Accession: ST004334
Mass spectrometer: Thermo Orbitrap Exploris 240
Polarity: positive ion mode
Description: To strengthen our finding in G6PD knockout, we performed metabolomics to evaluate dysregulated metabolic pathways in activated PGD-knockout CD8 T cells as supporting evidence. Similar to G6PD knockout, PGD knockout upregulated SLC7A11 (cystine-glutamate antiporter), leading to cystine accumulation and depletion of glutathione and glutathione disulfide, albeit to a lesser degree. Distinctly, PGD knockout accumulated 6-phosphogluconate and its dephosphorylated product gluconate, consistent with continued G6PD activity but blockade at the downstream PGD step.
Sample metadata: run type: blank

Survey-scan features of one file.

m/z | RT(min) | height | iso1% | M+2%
333.153 | 3.83 | 1.3e5 | - | -
235.097 | 3.83 | 1.3e5 | - | -
216.038 | 3.83 | 1.3e5 | - | -
349.014 | 3.83 | 1.2e5 | - | -
175.029 | 3.83 | 1.1e5 | - | -
351.012 | 3.83 | 1.1e5 | - | -
233.082 | 3.83 | 1.1e5 | - | -
287.112 | 3.83 | 1.0e5 | - | -
248.100 | 3.83 | 1.0e5 | - | -
244.086 | 3.83 | 9.5e4 | - | -
205.075 | 3.83 | 9.4e4 | - | -
335.169 | 3.83 | 8.2e4 | - | -
274.133 | 3.83 | 7.0e4 | - | -
294.142 | 3.83 | 6.0e4 | - | -
255.066 | 3.83 | 5.5e4 | - | -
201.045 | 3.83 | 4.7e4 | - | -
228.055 | 3.83 | 4.6e4 | - | -
288.113 | 3.83 | 4.5e4 | - | -
124.112 | 3.83 | 3.5e4 | - | -
333.002 | 3.83 | 3.1e4 | - | -
380.986 | 3.83 | 2.6e4 | - | -
238.180 | 3.83 | 2.5e4 | - | -
382.984 | 3.83 | 2.1e4 | - | -
290.111 | 3.83 | 2.0e4 | - | -
688.520 | 3.83 | 1.7e4 | - | -
304.988 | 3.83 | 1.7e4 | - | -
312.201 | 3.83 | 1.6e4 | - | -
384.218 | 3.85 | 1.4e5 | - | -
428.244 | 3.85 | 1.4e5 | - | -
410.233 | 3.85 | 1.2e5 | - | -
315.160 | 3.85 | 1.1e5 | - | -
144.138 | 3.85 | 1.1e5 | - | -
313.127 | 3.85 | 1.1e5 | - | -
224.175 | 3.85 | 9.5e4 | - | -
145.170 | 3.85 | 7.1e4 | - | -
160.133 | 3.85 | 6.9e4 | - | -
286.098 | 3.85 | 6.8e4 | - | -
386.216 | 3.85 | 6.4e4 | - | -
382.202 | 3.85 | 6.3e4 | - | -
356.186 | 3.85 | 5.8e4 | - | -
325.144 | 3.85 | 5.8e4 | - | -
186.196 | 3.85 | 5.7e4 | - | -
192.174 | 3.85 | 5.6e4 | - | -
226.191 | 3.85 | 5.6e4 | - | -
430.242 | 3.85 | 5.5e4 | - | -
211.180 | 3.85 | 5.4e4 | - | -
354.171 | 3.85 | 5.1e4 | - | -
317.158 | 3.85 | 5.1e4 | - | -
169.169 | 3.85 | 4.7e4 | - | -
377.196 | 3.85 | 4.4e4 | - | -
246.085 | 3.85 | 3.7e4 | - | -
358.203 | 3.85 | 3.4e4 | - | -
153.138 | 3.85 | 3.4e4 | - | -
496.420 | 3.85 | 3.2e4 | - | -
372.222 | 3.85 | 3.0e4 | - | -
309.002 | 3.85 | 2.8e4 | - | -
376.061 | 3.85 | 2.7e4 | - | -
307.004 | 3.85 | 2.6e4 | - | -
168.138 | 3.85 | 2.5e4 | - | -
328.121 | 3.85 | 2.3e4 | - | -
215.175 | 3.85 | 2.2e4 | - | -
466.410 | 3.85 | 2.0e4 | - | -
540.447 | 3.85 | 2.0e4 | - | -
340.144 | 3.87 | 1.1e5 | - | -
316.284 | 3.87 | 8.7e4 | - | -
310.168 | 3.87 | 8.3e4 | - | -
344.316 | 3.87 | 8.0e4 | - | -
386.199 | 3.87 | 6.7e4 | - | -
328.157 | 3.87 | 5.0e4 | - | -
342.143 | 3.87 | 4.2e4 | - | -
195.138 | 3.87 | 2.1e4 | - | -
129.102 | 3.87 | 1.6e4 | - | -
169.134 | 3.88 | 1.4e5 | - | -
288.253 | 3.88 | 1.4e5 | - | -
270.306 | 3.88 | 1.3e5 | - | -
270.325 | 3.88 | 1.3e5 | - | -
214.144 | 3.88 | 1.3e5 | - | -
228.269 | 3.88 | 1.1e5 | - | -
270.323 | 3.88 | 1.1e5 | - | -
251.185 | 3.88 | 1.0e5 | - | -
416.228 | 3.88 | 1.0e5 | - | -
186.149 | 3.88 | 9.7e4 | - | -
270.308 | 3.88 | 9.7e4 | - | -
273.014 | 3.88 | 9.6e4 | - | -
184.133 | 3.88 | 9.6e4 | - | -
124.076 | 3.88 | 8.4e4 | - | -
229.050 | 3.88 | 8.1e4 | - | -
212.128 | 3.88 | 8.0e4 | - | -
274.201 | 3.88 | 7.5e4 | - | -
270.303 | 3.88 | 7.1e4 | - | -
378.195 | 3.88 | 7.0e4 | - | -
466.535 | 3.88 | 7.0e4 | - | -
420.242 | 3.88 | 6.6e4 | - | -
258.279 | 3.88 | 6.4e4 | - | -
128.143 | 3.88 | 6.1e4 | - | -
285.290 | 3.88 | 5.8e4 | - | -
162.984 | 3.88 | 5.1e4 | - | -
316.212 | 3.88 | 4.7e4 | - | -
436.342 | 3.88 | 4.6e4 | - | -
304.176 | 3.88 | 4.6e4 | - | -
172.097 | 3.88 | 4.5e4 | - | -
123.955 | 3.88 | 4.5e4 | - | -
287.009 | 3.88 | 4.0e4 | - | -
332.207 | 3.88 | 3.5e4 | - | -
128.107 | 3.88 | 3.4e4 | - | -
196.133 | 3.88 | 2.8e4 | - | -
125.071 | 3.88 | 2.5e4 | - | -
122.981 | 3.88 | 2.2e4 | - | -
256.300 | 3.90 | 1.5e5 | - | -
256.176 | 3.90 | 1.4e5 | - | -
359.108 | 3.90 | 9.9e4 | - | -
360.202 | 3.90 | 8.0e4 | - | -
131.118 | 3.90 | 7.9e4 | - | -
214.253 | 3.90 | 7.7e4 | - | -
353.100 | 3.90 | 5.8e4 | - | -
207.159 | 3.90 | 5.7e4 | - | -
202.216 | 3.90 | 5.5e4 | - | -
356.207 | 3.90 | 4.9e4 | - | -
192.138 | 3.90 | 4.6e4 | - | -
436.247 | 3.90 | 4.5e4 | - | -
172.170 | 3.90 | 4.1e4 | - | -
226.122 | 3.90 | 4.1e4 | - | -
202.143 | 3.90 | 3.6e4 | - | -
151.112 | 3.90 | 3.5e4 | - | -
199.169 | 3.90 | 3.5e4 | - | -
227.175 | 3.90 | 3.3e4 | - | -
122.081 | 3.90 | 3.3e4 | - | -
162.968 | 3.90 | 3.2e4 | - | -
279.159 | 3.90 | 3.1e4 | - | -
239.128 | 3.90 | 2.3e4 | - | -
253.176 | 3.93 | 3.4e4 | - | -
279.123 | 3.93 | 1.9e4 | - | -
380.874 | 3.99 | 4.1e4 | - | -
161.997 | 3.99 | 2.8e4 | - | -
486.838 | 3.99 | 9.4e3 | - | -
233.078 | 3.99 | 6.8e3 | - | -
186.057 | 3.99 | 4.4e3 | - | -
187.126 | 3.99 | 4.4e3 | - | -
261.130 | 4.02 | 1.3e5 | 7 | -
195.117 | 4.02 | 3.2e4 | - | -
172.206 | 4.02 | 1.7e4 | - | -
343.295 | 4.02 | 1.3e4 | - | -
346.131 | 4.02 | 7.9e3 | - | -
134.089 | 4.02 | 7.9e3 | - | -
128.070 | 4.02 | 7.9e3 | - | -
478.793 | 4.02 | 5.2e3 | - | -
316.920 | 4.02 | 4.8e3 | - | -
274.910 | 4.05 | 1.4e5 | - | -
305.156 | 4.05 | 6.1e4 | - | -
208.154 | 4.05 | 3.6e4 | - | -
239.140 | 4.05 | 2.5e4 | - | -
239.155 | 4.05 | 2.4e4 | - | -
146.976 | 4.05 | 1.2e4 | - | -
163.995 | 4.05 | 9.7e3 | - | -
502.812 | 4.05 | 6.8e3 | - | -
202.072 | 4.05 | 4.8e3 | - | -
157.079 | 4.05 | 4.7e3 | - | -
173.078 | 4.08 | 6.8e4 | - | -
195.127 | 4.08 | 4.2e4 | - | -
179.039 | 4.08 | 1.7e4 | - | -
341.227 | 4.08 | 1.3e4 | - | -
349.182 | 4.08 | 1.3e4 | - | -
208.938 | 4.08 | 1.2e4 | - | -
326.197 | 4.08 | 1.2e4 | - | -
195.131 | 4.08 | 1.0e4 | - | -
254.222 | 4.11 | 5.6e4 | - | -
144.978 | 4.11 | 2.9e4 | - | -
195.129 | 4.11 | 2.3e4 | - | -
446.846 | 4.11 | 2.1e4 | - | -
265.190 | 4.11 | 1.9e4 | - | -
241.153 | 4.11 | 1.7e4 | - | -
283.185 | 4.11 | 9.5e3 | - | -
131.106 | 4.11 | 5.5e3 | - | -
309.188 | 4.11 | 4.9e3 | - | -
122.093 | 4.11 | 4.5e3 | - | -
393.209 | 4.11 | 4.3e3 | - | -
227.211 | 4.11 | 4.2e3 | - | -
177.112 | 4.14 | 4.6e4 | - | -
371.226 | 4.14 | 3.9e4 | - | -
124.087 | 4.14 | 3.8e4 | - | -
326.881 | 4.14 | 1.3e4 | - | -
415.253 | 4.14 | 6.7e3 | - | -
448.822 | 4.14 | 6.2e3 | - | -
300.884 | 4.14 | 6.1e3 | - | -
214.064 | 4.14 | 6.0e3 | - | -
157.017 | 4.14 | 5.3e3 | - | -
259.122 | 4.14 | 4.9e3 | - | -
172.133 | 4.18 | 6.1e4 | - | -
283.164 | 4.18 | 1.1e4 | - | -
564.358 | 4.18 | 1.0e4 | - | -
388.855 | 4.18 | 6.3e3 | - | -
149.023 | 4.21 | 7.6e4 | - | -
364.865 | 4.21 | 7.4e3 | - | -
193.096 | 4.21 | 5.8e3 | - | -
356.912 | 4.21 | 4.8e3 | - | -
195.117 | 4.24 | 1.8e4 | - | -
386.847 | 4.24 | 8.6e3 | - | -
442.814 | 4.24 | 6.1e3 | - | -
167.033 | 4.24 | 6.1e3 | - | -
239.142 | 4.27 | 1.5e4 | - | -
283.166 | 4.27 | 1.0e4 | - | -
176.164 | 4.30 | 2.3e4 | - | -
204.184 | 4.30 | 1.2e4 | - | -
286.936 | 4.30 | 8.4e3 | - | -
346.204 | 4.30 | 7.6e3 | - | -
420.832 | 4.30 | 4.8e3 | - | -
388.253 | 4.33 | 1.4e5 | 17 | -
297.201 | 4.33 | 4.9e4 | - | -
253.175 | 4.33 | 2.6e4 | - | -
476.305 | 4.33 | 2.3e4 | 25 | -
146.977 | 4.33 | 1.7e4 | - | -
520.331 | 4.33 | 1.5e4 | - | -
396.915 | 4.33 | 8.2e3 | - | -
371.315 | 4.33 | 7.8e3 | - | -
700.251 | 4.33 | 6.3e3 | - | -
250.891 | 4.35 | 1.3e5 | - | -
196.154 | 4.35 | 1.1e5 | - | -
185.183 | 4.35 | 5.0e4 | - | -
299.137 | 4.35 | 4.9e4 | - | -
372.258 | 4.35 | 4.0e4 | - | -
422.194 | 4.35 | 3.4e4 | - | -
186.167 | 4.35 | 3.3e4 | - | -
149.013 | 4.35 | 2.8e4 | - | -
202.188 | 4.35 | 2.7e4 | - | -
227.658 | 4.35 | 2.5e4 | - | -
324.183 | 4.35 | 2.4e4 | - | -
238.227 | 4.35 | 2.2e4 | - | -
301.132 | 4.35 | 2.0e4 | - | -
160.152 | 4.35 | 2.0e4 | - | -
187.179 | 4.35 | 1.9e4 | - | -
289.127 | 4.35 | 1.9e4 | - | -
395.194 | 4.35 | 1.9e4 | - | -
211.199 | 4.35 | 1.7e4 | - | -
186.196 | 4.35 | 1.7e4 | - | -
179.041 | 4.35 | 1.7e4 | - | -
228.170 | 4.35 | 1.7e4 | - | -
226.190 | 4.35 | 1.6e4 | - | -
550.216 | 4.35 | 1.6e4 | - | -
228.206 | 4.35 | 1.4e4 | - | -
183.168 | 4.35 | 1.4e4 | - | -
409.199 | 4.35 | 1.4e4 | - | -
151.011 | 4.35 | 1.4e4 | - | -
337.141 | 4.35 | 1.3e4 | - | -
139.119 | 4.35 | 1.3e4 | - | -
157.129 | 4.35 | 1.3e4 | - | -
266.914 | 4.35 | 1.1e4 | - | -
416.284 | 4.35 | 1.1e4 | - | -
202.144 | 4.35 | 1.1e4 | - | -
506.276 | 4.35 | 9.9e3 | - | -
301.186 | 4.35 | 9.5e3 | - | -
143.117 | 4.35 | 8.6e3 | - | -
352.214 | 4.35 | 8.4e3 | - | -
171.185 | 4.35 | 7.7e3 | - | -
166.085 | 4.35 | 6.8e3 | - | -
308.206 | 4.35 | 6.8e3 | - | -
252.889 | 4.35 | 6.6e3 | - | -
230.883 | 4.35 | 6.5e3 | - | -
282.172 | 4.35 | 6.1e3 | - | -
249.184 | 4.35 | 5.9e3 | - | -
168.138 | 4.35 | 5.6e3 | - | -
391.283 | 4.38 | 1.4e5 | 24 | -
152.128 | 4.38 | 1.2e5 | - | -
135.101 | 4.38 | 1.1e5 | - | -
218.174 | 4.38 | 9.5e4 | - | -
432.279 | 4.38 | 5.1e4 | 22 | -
287.128 | 4.38 | 4.8e4 | - | -
318.899 | 4.38 | 4.5e4 | - | -
131.117 | 4.38 | 4.1e4 | - | -
168.157 | 4.38 | 3.6e4 | - | -
273.121 | 4.38 | 3.6e4 | - | -
207.158 | 4.38 | 3.5e4 | - | -
138.992 | 4.38 | 3.5e4 | - | -
301.152 | 4.38 | 3.3e4 | - | -
334.873 | 4.38 | 3.0e4 | - | -
279.158 | 4.38 | 2.8e4 | - | -
199.169 | 4.38 | 2.7e4 | - | -
140.001 | 4.38 | 2.6e4 | - | -
449.336 | 4.38 | 2.6e4 | - | -
242.972 | 4.38 | 2.5e4 | - | -
212.149 | 4.38 | 2.4e4 | - | -
684.201 | 4.38 | 2.4e4 | - | -
328.199 | 4.38 | 2.3e4 | - | -
436.341 | 4.38 | 2.3e4 | - | -
224.175 | 4.38 | 2.0e4 | - | -
239.128 | 4.38 | 2.0e4 | - | -
264.954 | 4.38 | 2.0e4 | - | -
324.157 | 4.38 | 2.0e4 | - | -
400.886 | 4.38 | 1.9e4 | - | -
322.203 | 4.38 | 1.9e4 | - | -
304.174 | 4.38 | 1.9e4 | - | -
203.177 | 4.38 | 1.8e4 | - | -
296.917 | 4.38 | 1.8e4 | - | -
322.909 | 4.38 | 1.8e4 | - | -
238.146 | 4.38 | 1.8e4 | - | -
382.876 | 4.38 | 1.8e4 | - | -
226.887 | 4.38 | 1.6e4 | - | -
344.891 | 4.38 | 1.5e4 | - | -
140.990 | 4.38 | 1.5e4 | - | -
180.158 | 4.38 | 1.5e4 | - | -
274.153 | 4.38 | 1.4e4 | - | -
348.175 | 4.38 | 1.3e4 | - | -
424.863 | 4.38 | 1.3e4 | - | -
146.925 | 4.38 | 1.3e4 | - | -
444.378 | 4.38 | 1.3e4 | - | -
200.893 | 4.38 | 1.2e4 | - | -
247.226 | 4.38 | 1.2e4 | - | -
303.148 | 4.38 | 1.2e4 | - | -
229.190 | 4.38 | 1.1e4 | - | -
162.928 | 4.38 | 1.1e4 | - | -
180.137 | 4.38 | 1.1e4 | - | -
246.074 | 4.38 | 1.1e4 | - | -
169.169 | 4.38 | 1.1e4 | - | -
424.362 | 4.38 | 1.0e4 | - | -
452.393 | 4.38 | 1.0e4 | - | -
205.142 | 4.38 | 9.9e3 | - | -
212.897 | 4.38 | 9.8e3 | - | -
186.943 | 4.38 | 9.7e3 | - | -
332.852 | 4.38 | 9.4e3 | - | -
268.893 | 4.38 | 9.2e3 | - | -
158.585 | 4.38 | 9.2e3 | - | -
202.921 | 4.38 | 9.1e3 | - | -
189.138 | 4.38 | 9.1e3 | - | -
171.112 | 4.38 | 9.0e3 | - | -
332.206 | 4.38 | 8.5e3 | - | -
253.095 | 4.38 | 8.4e3 | - | -
210.898 | 4.38 | 8.3e3 | - | -
447.345 | 4.38 | 8.2e3 | - | -
228.884 | 4.38 | 8.0e3 | - | -
175.984 | 4.38 | 7.9e3 | - | -
218.935 | 4.38 | 7.6e3 | - | -
205.993 | 4.38 | 7.6e3 | - | -
230.174 | 4.38 | 7.1e3 | - | -
380.183 | 4.38 | 6.9e3 | - | -
758.220 | 4.38 | 6.8e3 | - | -
278.902 | 4.38 | 6.7e3 | - | -
332.188 | 4.38 | 6.6e3 | - | -
235.920 | 4.38 | 6.3e3 | - | -
243.133 | 4.38 | 6.3e3 | - | -
220.894 | 4.38 | 6.1e3 | - | -
184.920 | 4.41 | 1.0e5 | - | -
202.173 | 4.41 | 7.8e4 | 19 | -
202.184 | 4.41 | 7.0e4 | - | -
160.901 | 4.41 | 3.5e4 | - | -
191.163 | 4.41 | 2.7e4 | - | -
190.143 | 4.41 | 2.5e4 | - | -
274.132 | 4.41 | 2.5e4 | - | -
420.331 | 4.41 | 2.4e4 | - | -
193.143 | 4.41 | 2.2e4 | - | -
168.122 | 4.41 | 2.1e4 | - | -
144.985 | 4.41 | 2.1e4 | - | -
266.865 | 4.41 | 1.9e4 | - | -
240.918 | 4.41 | 1.8e4 | - | -
165.050 | 4.41 | 1.7e4 | - | -
438.378 | 4.41 | 1.5e4 | - | -
404.858 | 4.41 | 1.4e4 | - | -
356.278 | 4.41 | 1.4e4 | - | -
351.157 | 4.41 | 1.4e4 | - | -
275.116 | 4.41 | 1.3e4 | - | -
160.916 | 4.41 | 1.3e4 | - | -
422.868 | 4.41 | 1.2e4 | - | -
251.092 | 4.41 | 1.1e4 | - | -
177.054 | 4.41 | 1.1e4 | - | -
285.121 | 4.41 | 1.0e4 | - | -
172.108 | 4.41 | 1.0e4 | - | -
124.024 | 4.41 | 9.1e3 | - | -
330.195 | 4.41 | 8.1e3 | - | -
238.200 | 4.41 | 8.1e3 | - | -
227.906 | 4.41 | 7.7e3 | - | -
338.253 | 4.41 | 7.7e3 | - | -
257.106 | 4.41 | 7.5e3 | - | -
477.298 | 4.41 | 7.3e3 | - | -
444.850 | 4.41 | 7.2e3 | - | -
275.257 | 4.41 | 7.2e3 | - | -
158.093 | 4.41 | 7.1e3 | - | -
252.206 | 4.41 | 6.7e3 | - | -
183.077 | 4.41 | 6.6e3 | - | -
162.129 | 4.41 | 6.5e3 | - | -
252.122 | 4.41 | 5.8e3 | - | -
189.131 | 4.44 | 2.7e4 | - | -
327.188 | 4.44 | 5.7e3 | - | -
462.819 | 4.47 | 1.4e4 | - | -
412.822 | 4.47 | 7.7e3 | - | -
486.838 | 4.50 | 8.4e3 | - | -
364.865 | 4.50 | 7.7e3 | - | -
502.812 | 4.50 | 6.5e3 | - | -
134.089 | 4.50 | 4.6e3 | - | -
328.205 | 4.57 | 1.0e4 | - | -
144.987 | 4.57 | 7.5e3 | - | -
212.068 | 4.60 | 2.7e4 | - | -
128.070 | 4.60 | 5.2e3 | - | -
122.099 | 4.60 | 4.4e3 | - | -
125.071 | 4.60 | 4.0e3 | - | -
188.134 | 4.60 | 3.8e3 | - | -
426.840 | 4.63 | 1.5e4 | - | -
386.847 | 4.63 | 8.1e3 | - | -
320.873 | 4.63 | 4.1e3 | - | -
224.912 | 4.66 | 9.5e3 | - | -
214.064 | 4.66 | 9.0e3 | - | -
186.169 | 4.66 | 5.7e3 | - | -
464.796 | 4.66 | 3.7e3 | - | -
